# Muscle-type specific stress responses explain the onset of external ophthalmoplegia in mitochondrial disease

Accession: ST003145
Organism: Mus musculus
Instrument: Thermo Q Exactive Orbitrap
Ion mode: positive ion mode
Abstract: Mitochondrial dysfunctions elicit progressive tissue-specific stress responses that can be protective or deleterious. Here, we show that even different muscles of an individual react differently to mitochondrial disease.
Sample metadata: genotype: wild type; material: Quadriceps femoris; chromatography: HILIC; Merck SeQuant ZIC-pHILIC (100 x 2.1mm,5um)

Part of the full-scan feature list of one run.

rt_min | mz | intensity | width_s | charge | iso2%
5.88 | 380.901 | 1.8e5 | 16 | - | -
5.90 | 184.920 | 2.9e5 | 26 | - | -
5.90 | 188.201 | 1.8e5 | 14 | - | -
5.90 | 283.140 | 1.6e5 | 28 | - | -
5.90 | 371.315 | 1.5e5 | 10 | - | -
5.92 | 88.076 | 8.0e5 | 15 | - | -
5.92 | 72.081 | 4.1e5 | 14 | - | -
5.94 | 144.928 | 1.3e6 | 23 | - | -
5.94 | 59.049 | 1.3e5 | 15 | - | -
5.94 | 196.170 | 1.3e5 | 38 | - | -
5.96 | 104.071 | 2.2e6 | 19 | - | -
5.96 | 59.061 | 1.0e6 | 15 | - | -
5.96 | 194.118 | 3.7e5 | 56 | - | -
5.96 | 172.116 | 3.3e5 | 47 | - | -
5.96 | 135.003 | 3.1e5 | 34 | - | -
5.96 | 102.091 | 3.0e5 | 8 | - | -
5.96 | 205.121 | 2.9e5 | 7 | - | -
5.96 | 116.107 | 2.6e5 | 16 | - | -
5.96 | 250.892 | 2.4e5 | 20 | - | -
5.96 | 138.030 | 2.4e5 | 17 | - | -
5.96 | 410.975 | 1.8e5 | 7 | - | -
5.96 | 67.029 | 1.7e5 | 27 | - | -
5.97 | 182.104 | 1.2e6 | 12 | 1 | -
5.97 | 156.138 | 9.1e5 | 24 | - | -
5.97 | 119.035 | 7.7e5 | 10 | - | -
5.97 | 160.025 | 6.4e5 | 17 | - | -
5.97 | 221.002 | 5.6e5 | 10 | - | -
5.97 | 156.985 | 3.8e5 | 20 | - | -
5.97 | 250.105 | 3.2e5 | 13 | - | -
5.97 | 70.065 | 2.6e5 | 43 | - | -
5.97 | 160.062 | 2.4e5 | 13 | - | -
5.97 | 306.264 | 2.0e5 | 34 | - | -
5.97 | 243.010 | 1.8e5 | 10 | - | -
5.99 | 61.040 | 1.8e6 | 6 | - | -
5.99 | 240.109 | 1.2e6 | 12 | - | -
5.99 | 182.013 | 6.6e5 | 16 | - | -
5.99 | 154.072 | 6.1e5 | 13 | - | -
5.99 | 286.974 | 5.9e5 | 13 | - | -
5.99 | 311.040 | 4.4e5 | 14 | - | -
5.99 | 159.021 | 3.1e5 | 8 | - | -
